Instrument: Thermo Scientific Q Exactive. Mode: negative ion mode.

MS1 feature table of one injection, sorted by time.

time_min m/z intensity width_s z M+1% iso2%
3.01 644.291 2.3e5 5 - - -
3.01 428.211 2.0e5 4 - - -
3.01 367.213 1.9e5 6 - - -
3.01 685.275 1.6e5 5 - - -
3.01 933.533 1.6e5 5 - - -
3.01 522.252 1.5e5 4 - - -
3.01 680.413 1.5e5 5 - - -
3.01 511.703 1.5e5 5 2 54 -
3.01 949.527 1.4e5 4 - - -
3.01 606.378 1.4e5 5 - - -
3.01 708.445 1.4e5 2 - - -
3.01 951.543 1.4e5 5 - - -
3.01 709.276 1.3e5 5 - - -
3.01 864.574 1.3e5 7 - - -
3.01 525.215 1.3e5 5 - - -
3.01 243.160 1.2e5 4 - - -
3.01 681.355 1.0e5 5 - - -
3.01 509.344 1.0e5 4 - - -
3.01 174.056 8.6e5 5 1 13 -
3.01 632.300 8.3e5 6 1 37 -
3.01 544.268 7.1e5 5 - - -
3.01 604.322 7.0e5 5 1 41 9
3.01 628.361 6.4e5 5 1 31 -
3.01 526.293 5.3e5 5 1 37 -
3.01 663.291 5.3e5 5 - - -
3.01 568.362 4.5e5 4 1 32 -
3.01 342.134 3.3e5 4 2 35 -
3.01 354.134 2.8e5 4 2 61 -
3.01 645.304 2.7e5 5 - - -
3.01 608.300 2.4e5 5 1 32 -
3.01 440.162 2.2e5 5 - - -
3.01 697.356 2.2e5 5 1 40 -
3.01 526.166 1.8e5 4 - - -
3.01 606.284 1.7e5 6 - - -
3.01 537.664 1.6e5 8 2 64 -
3.01 618.341 1.6e5 5 - - -
3.01 454.111 1.5e5 4 - - -
3.01 285.126 1.5e5 6 - - -
3.01 429.165 1.5e5 5 - - -
3.01 273.171 1.3e5 5 - - -
3.01 489.238 1.2e5 3 - - -
3.01 636.331 1.2e5 5 - - -
3.01 340.174 1.2e5 5 - - -
3.01 482.258 1.2e5 6 - - -
3.01 585.358 1.2e5 5 - - -
3.01 277.144 1.1e5 4 - - -
3.01 572.291 1.1e5 4 - - -
3.01 610.317 1.0e5 5 - - -
3.02 528.309 4.9e5 6 1 25 -
3.02 427.169 4.3e5 5 - - -
3.02 87.045 3.3e5 175 - - -
3.02 257.176 3.2e5 5 - - -
3.02 477.282 3.1e5 5 - - -
3.02 634.317 2.8e5 6 1 47 -
3.02 597.304 2.3e5 5 1 28 -
3.02 426.196 2.1e5 4 - - -
3.02 158.082 2.1e5 6 - - -
3.02 305.160 1.9e5 6 - - -
3.02 190.051 1.7e5 5 - - -
3.02 588.331 1.4e5 5 - - -
3.02 146.028 1.4e5 4 - - -
3.02 299.186 1.3e5 6 - - -
3.02 751.433 1.2e5 4 - - -
3.02 888.570 1.1e5 6 - - -
3.02 501.665 1.1e5 5 - - -
3.02 628.326 1.1e5 5 - - -
3.02 317.126 1.1e5 3 - - -
3.02 433.235 1.9e5 5 - - -
3.02 463.289 1.6e5 6 - - -
3.02 695.370 1.3e5 5 - - -
3.02 369.228 1.3e5 5 - - -
3.02 224.165 1.3e5 11 - - -
3.02 332.150 1.2e5 4 - - -
3.02 513.664 1.1e5 7 - - -
3.02 319.176 1.1e5 6 - - -
3.02 229.144 1.0e5 6 - - -
3.02 271.191 1.0e5 4 - - -
3.02 594.341 1.0e5 5 - - -
3.03 204.066 5.8e5 6 - - -
3.03 596.291 2.8e5 5 - - -
3.03 99.009 2.1e5 5 - - -
3.03 485.091 2.0e5 6 - - -
3.03 496.268 1.9e5 5 - - -
3.03 171.056 1.6e5 6 - - -
3.03 241.030 1.2e5 5 - - -
3.03 570.341 1.2e5 4 - - -
3.03 143.071 1.1e5 38 - - -
3.03 553.930 1.1e5 2 3 155 -
3.03 508.248 1.1e5 5 - - -
3.03 478.294 6.8e5 5 1 27 -
3.03 643.288 6.7e5 5 - - -
3.03 172.098 6.1e5 5 - - -
3.03 600.324 6.1e5 5 1 28 -
3.03 524.298 4.9e5 5 1 33 -
3.03 584.356 3.9e5 5 - - -
3.03 571.288 3.7e5 5 - - -
3.03 98.025 3.3e5 32 - - -
3.03 178.051 2.5e5 5 - - -
3.03 545.271 2.5e5 5 - - -
3.03 525.664 2.4e5 8 - - -
3.03 552.330 2.1e5 5 - - -
3.03 317.161 2.1e5 9 - - -
3.03 158.028 2.0e5 8 - - -
3.03 457.235 1.9e5 5 - - -
3.03 576.286 1.9e5 5 - - -
3.03 840.575 1.8e5 7 1 60 -
3.03 514.672 1.7e5 5 - - -
3.03 723.401 1.7e5 5 - - -
3.03 245.093 1.6e5 9 - - -
3.03 652.383 1.5e5 5 - - -
3.03 419.667 1.5e5 4 - - -
3.03 481.235 1.4e5 5 - - -
3.03 606.312 1.2e5 5 - - -
3.03 502.293 1.0e5 3 - - -
3.03 552.308 9.7e4 5 - - -
3.04 159.056 7.4e5 5 - - -
3.04 504.310 3.0e5 5 1 27 -
3.04 508.341 2.8e5 5 - - -
3.04 114.038 2.3e5 8 - - -
3.04 524.657 2.3e5 6 2 49 -
3.04 409.236 1.9e5 5 - - -
3.04 664.295 1.8e5 4 - - -
3.04 656.370 1.3e5 6 - - -
3.04 506.324 1.2e5 5 - - -
3.04 499.266 1.2e5 8 - - -
3.04 468.217 1.0e5 5 - - -
3.04 646.307 1.0e5 4 - - -
3.04 538.671 1.0e5 2 - - -
3.04 462.286 5.1e5 6 - - -
3.04 173.004 4.3e5 36 - - -
3.04 307.112 3.2e5 6 - - -
3.04 544.317 2.7e5 5 1 34 39
3.04 581.322 1.3e5 6 - - -
3.04 108.996 1.2e5 28 - - -
3.04 171.066 1.0e5 4 - - -
3.05 175.001 1.8e5 48 - - -
3.05 98.967 1.9e5 32 - - -
3.06 75.008 4.7e5 45 - - -
3.06 335.171 1.6e5 6 - - -
3.06 449.173 1.5e5 11 - - -
3.06 309.043 1.4e5 5 - - -
3.06 498.263 3.9e5 8 - - -
3.06 216.051 3.5e5 10 - - -
3.06 816.531 1.9e5 9 1 45 -
3.06 231.077 1.7e5 10 - - -
3.06 398.104 1.5e5 10 - - -
3.06 840.530 1.2e5 8 1 52 -
3.06 152.035 1.1e5 155 - - -
3.06 130.957 1.1e5 48 - - -
3.06 209.045 9.8e4 5 - - -
3.07 338.012 1.8e5 6 - - -
3.07 516.105 1.5e5 6 - - -
3.07 286.050 1.5e5 8 - - -
3.07 319.027 1.1e5 10 - - -
3.08 73.029 8.7e5 49 - - -
3.08 303.146 2.3e5 10 - - -
3.08 296.029 1.4e5 6 - - -
3.08 488.091 1.3e5 7 - - -
3.08 259.039 1.3e5 11 - - -
3.08 131.035 1.2e5 9 - - -
3.08 166.018 1.2e5 11 - - -
3.08 260.034 1.0e5 5 - - -
3.08 261.055 4.0e5 9 1 14 -
3.08 294.032 3.8e5 6 - - -
3.08 180.078 3.3e5 8 - - -
3.08 100.004 2.9e5 22 - - -
3.08 260.044 2.6e5 7 - - -
3.08 273.066 2.4e5 5 - - -
3.08 242.103 1.1e5 8 - - -
3.08 341.013 9.8e4 8 - - -
3.09 94.030 1.1e5 24 - - -
3.09 345.087 2.8e5 8 - - -
3.09 260.104 1.3e5 10 - - -
3.10 99.009 1.8e5 22 - - -
3.10 225.071 1.7e5 10 - - -
3.11 515.102 7.1e5 6 - - -
3.11 272.034 1.6e5 10 1 26 -
3.11 132.868 1.4e5 6 - - -
3.11 301.982 1.2e5 8 - - -
3.11 103.040 1.2e5 34 - - -
3.11 248.979 1.0e5 19 - - -
3.11 195.811 5.8e5 7 - - -
3.11 518.101 5.0e5 7 1 22 10
3.11 199.805 3.6e5 5 - - -
3.11 202.035 2.1e5 10 - - -
3.11 96.960 1.6e5 12 - - -
3.11 153.868 1.3e5 7 - - -
3.11 225.051 1.2e5 30 - - -
3.11 227.067 1.0e5 12 - - -
3.12 197.808 7.9e5 4 - - -
3.12 164.836 3.2e5 4 - - -
3.12 371.104 1.1e5 14 - - -
3.12 115.003 1.1e5 33 - - -
3.12 130.087 4.1e5 44 - - -
3.12 177.040 1.1e5 22 - - -
3.13 96.970 5.3e5 31 - - -
3.13 116.071 2.0e5 40 - - -
3.13 293.028 1.4e5 9 - - -
3.14 252.978 2.9e5 12 - - -
3.14 256.039 2.3e5 24 - - -
3.15 250.981 6.9e5 12 - - -
3.15 105.989 1.0e5 16 - - -
3.16 210.931 3.4e5 24 - - -
3.16 220.971 1.2e5 15 - - -
3.17 208.934 8.6e5 25 - - -
3.18 196.994 1.3e5 13 - - -
3.20 300.968 1.0e5 29 - - -
3.38 241.073 3.4e5 11 - - -
3.41 602.345 2.8e5 8 1 37 -
3.41 116.972 1.4e5 38 - - -
3.41 582.377 1.2e5 8 1 33 -
3.42 95.025 4.0e5 41 - - -
3.42 199.805 1.4e5 6 - - -
3.42 164.836 1.1e5 5 - - -
3.44 305.056 2.4e5 28 1 11 -
3.44 341.032 1.5e5 27 - - -
3.44 278.975 1.2e5 36 - - -
3.47 330.919 2.3e5 34 - - -
3.49 276.978 3.2e5 35 - - -
3.49 96.922 1.7e5 42 - - -
3.54 198.954 1.1e5 41 - - -
3.56 332.916 1.0e5 33 1 17 -
3.57 218.103 1.6e5 22 - - -
3.59 173.004 3.7e5 3 - - -
3.64 173.004 3.2e5 2 - - -
3.75 365.246 1.0e5 5 1 20 -
3.77 279.614 5.0e5 27 - - -
3.79 179.038 3.4e5 14 - - -
3.80 280.115 1.5e5 30 - - -
3.82 280.622 1.4e5 25 - - -
3.94 130.066 1.4e5 33 - - -
4.00 126.905 6.7e5 57 - - -
4.00 186.103 5.0e5 145 - - -
4.00 294.179 3.0e5 17 - - -
4.00 145.048 1.1e5 31 - - -
4.01 253.123 9.9e4 13 - - -
4.01 83.025 2.7e5 36 - - -
4.05 119.976 1.3e5 137 - - -
4.06 331.149 1.1e5 17 - - -
4.07 199.170 2.7e5 26 - - -
4.07 242.122 2.1e5 12 1 18 -
4.08 135.045 2.8e5 105 - - -
4.08 244.137 1.5e5 13 - - -
4.11 329.152 3.5e5 16 - - -
4.11 236.105 1.3e5 17 - - -
4.13 295.609 1.2e5 26 2 38 -
4.13 225.994 9.7e4 15 - - -
4.14 155.107 1.4e5 13 1 10 -
4.15 161.009 3.3e5 25 - - -
4.18 223.996 3.0e5 14 1 7 -
4.18 189.004 7.6e5 23 - - -
4.18 117.019 5.5e5 24 - - -
4.19 172.040 2.5e5 14 1 9 -
4.23 190.014 2.1e5 18 - - -
4.23 555.272 7.3e5 9 1 31 6
4.23 417.231 1.1e5 10 - - -
4.24 179.035 2.2e5 14 - - -
4.24 143.107 7.9e5 10 - - -
4.24 177.040 2.1e5 13 - - -
4.24 106.041 1.3e5 12 - - -
4.27 202.090 4.7e5 9 1 10 5
4.27 381.192 1.4e5 8 1 20 -
4.28 507.272 2.2e5 8 1 30 -
4.29 129.092 3.7e5 9 1 8 -
4.30 512.268 5.6e5 13 1 30 -
4.30 265.075 4.9e5 7 1 9 4
4.30 267.090 3.2e5 7 - - -
4.30 255.052 2.7e5 5 1 14 -
4.30 183.066 1.9e5 20 - - -
4.30 115.076 6.0e5 24 - - -
4.31 171.102 1.1e5 21 - - -
4.32 215.015 1.3e5 10 - - -
4.33 95.025 7.9e5 6 1 5 -
4.33 426.185 1.4e5 4 1 22 30
4.33 261.034 1.2e5 4 - - -
4.34 864.530 1.1e5 5 1 54 39
4.35 192.066 1.1e5 10 - - -
4.37 71.013 4.9e5 34 1 4 -
4.37 840.531 2.2e5 6 1 48 -
4.37 171.004 1.8e5 188 - - -
4.37 140.035 1.1e5 32 - - -
4.37 222.010 2.1e5 159 - - -
4.38 816.531 3.7e5 7 1 50 37
4.38 224.007 2.6e5 175 - - -
4.39 118.001 2.3e5 213 - - -
4.39 840.575 1.6e5 7 1 50 15
4.41 313.099 1.2e5 8 - - -
4.43 96.970 1.8e5 51 - - -
4.44 792.531 1.1e5 9 1 46 36
4.45 121.040 2.0e5 17 - - -
4.45 219.175 1.3e5 158 - - -
4.46 226.004 1.3e5 140 - - -
4.52 116.004 3.4e5 213 - - -
4.53 208.934 2.0e5 65 - - -
4.74 105.989 1.0e5 118 - - -
4.83 332.059 1.5e5 46 - - -
5.28 148.040 3.1e5 140 - - -
5.34 257.068 1.0e5 49 - - -
5.62 330.919 1.2e5 157 - - -
5.75 106.041 1.5e5 1 - - -
6.32 153.981 1.3e5 56 - - -
6.61 166.051 3.9e5 88 - - -
6.70 206.040 3.6e5 84 - - -
6.74 138.056 2.3e5 88 - - -
6.83 122.061 1.6e5 80 - - -
6.83 151.059 1.2e5 80 - - -
6.86 766.669 1.2e5 2 - - -
6.95 481.322 1.3e5 21 - - -
6.97 330.156 2.1e5 13 - - -
6.99 331.149 3.6e5 13 1 20 -
6.99 236.105 3.0e5 13 - - -
6.99 221.154 2.1e5 14 1 15 -
7.09 730.667 1.1e5 2 - - -
7.09 149.024 1.0e5 18 - - -
7.09 872.674 1.0e5 17 - - -
7.16 286.604 4.7e5 4 2 30 -
7.16 294.601 1.9e5 4 2 29 -
7.16 265.075 1.4e5 9 - - -
7.16 254.623 1.2e5 4 - - -
7.17 348.177 2.9e5 3 2 31 -
7.17 241.030 2.0e5 9 - - -
7.17 210.983 1.1e5 9 - - -
7.17 221.034 6.2e5 56 - - -
7.17 328.162 5.1e5 4 2 39 -
7.17 341.170 3.2e5 4 2 50 -
7.17 208.986 2.5e5 21 - - -
7.17 83.025 2.5e5 9 - - -
7.17 161.009 1.7e5 4 - - -
7.17 243.046 1.4e5 7 - - -
7.17 592.225 1.3e5 4 - - -
7.17 200.050 1.2e5 5 - - -
7.17 327.959 1.2e5 3 - - -
7.17 294.619 1.1e5 3 - - -
7.17 263.130 1.1e5 3 - - -
7.18 582.377 6.6e5 3 1 26 -
7.18 525.281 5.1e5 4 - - -
7.18 122.976 3.4e5 11 - - -
7.18 343.149 2.6e5 3 2 34 -
7.18 329.170 2.6e5 4 2 37 -
7.18 626.347 2.4e5 3 1 33 -
7.18 189.004 2.2e5 4 - - -
7.18 576.286 2.2e5 4 - - -
7.18 335.152 1.9e5 3 2 38 -
7.18 528.285 1.7e5 4 - - -
7.18 490.264 1.6e5 3 - - -
7.18 327.154 1.6e5 3 - - -
7.18 606.310 1.6e5 3 1 40 -
7.18 461.249 1.6e5 3 - - -
7.18 289.616 1.3e5 3 - - -
7.18 363.165 1.2e5 2 - - -
7.18 562.336 1.1e5 4 - - -
7.18 349.167 1.1e5 4 - - -
7.18 336.159 4.4e5 4 2 39 -
7.18 117.019 3.8e5 4 - - -
7.18 508.339 1.9e5 4 1 33 -
7.18 314.081 1.8e5 4 2 40 -
7.18 327.181 1.4e5 3 - - -
7.18 242.176 1.2e5 4 - - -
7.18 478.226 1.0e5 3 - - -
7.19 467.155 2.7e5 3 1 26 -
7.19 462.232 1.3e5 4 - - -
7.19 198.034 1.2e5 3 - - -
7.19 356.175 1.2e5 3 - - -
7.19 226.012 1.2e5 19 - - -
7.19 171.056 1.1e5 3 - - -
7.19 297.614 1.1e5 4 - - -
7.20 478.294 4.1e5 4 1 28 -
7.20 643.288 3.7e5 4 1 34 -
7.20 528.308 3.5e5 4 1 30 -
7.20 544.316 3.2e5 4 1 32 40
7.20 604.317 2.8e5 3 1 45 -
7.20 488.247 2.0e5 3 1 27 -
7.20 504.309 2.0e5 4 1 34 -
7.20 498.262 1.5e5 4 - - -
7.20 446.201 1.5e5 3 - - -
7.20 697.356 1.3e5 3 - - -
7.20 503.132 1.2e5 4 - - -
7.20 597.304 1.2e5 4 - - -
7.20 496.268 1.2e5 4 - - -
7.20 476.278 7.1e5 4 1 25 -
7.20 410.200 5.3e5 4 1 24 -
7.20 568.267 4.9e5 4 1 34 -
7.20 192.066 4.2e5 8 - - -
7.20 544.267 4.1e5 4 1 25 -
7.20 595.288 4.1e5 5 1 31 -
7.20 524.298 3.0e5 5 1 25 85
7.20 142.998 3.0e5 10 - - -
7.20 208.934 1.8e5 16 - - -
7.20 645.303 1.6e5 3 - - -
7.20 433.235 1.6e5 3 - - -
7.20 460.216 1.5e5 3 - - -
7.20 206.082 1.3e5 5 - - -
7.20 412.216 1.3e5 4 - - -
7.20 409.236 1.2e5 4 - - -
7.20 201.055 1.1e5 8 - - -
7.20 337.167 1.0e5 3 - - -
7.21 260.104 1.8e5 5 - - -
7.21 224.165 1.2e5 12 - - -
7.21 513.904 1.2e5 4 - - -
7.21 271.041 1.1e5 5 - - -
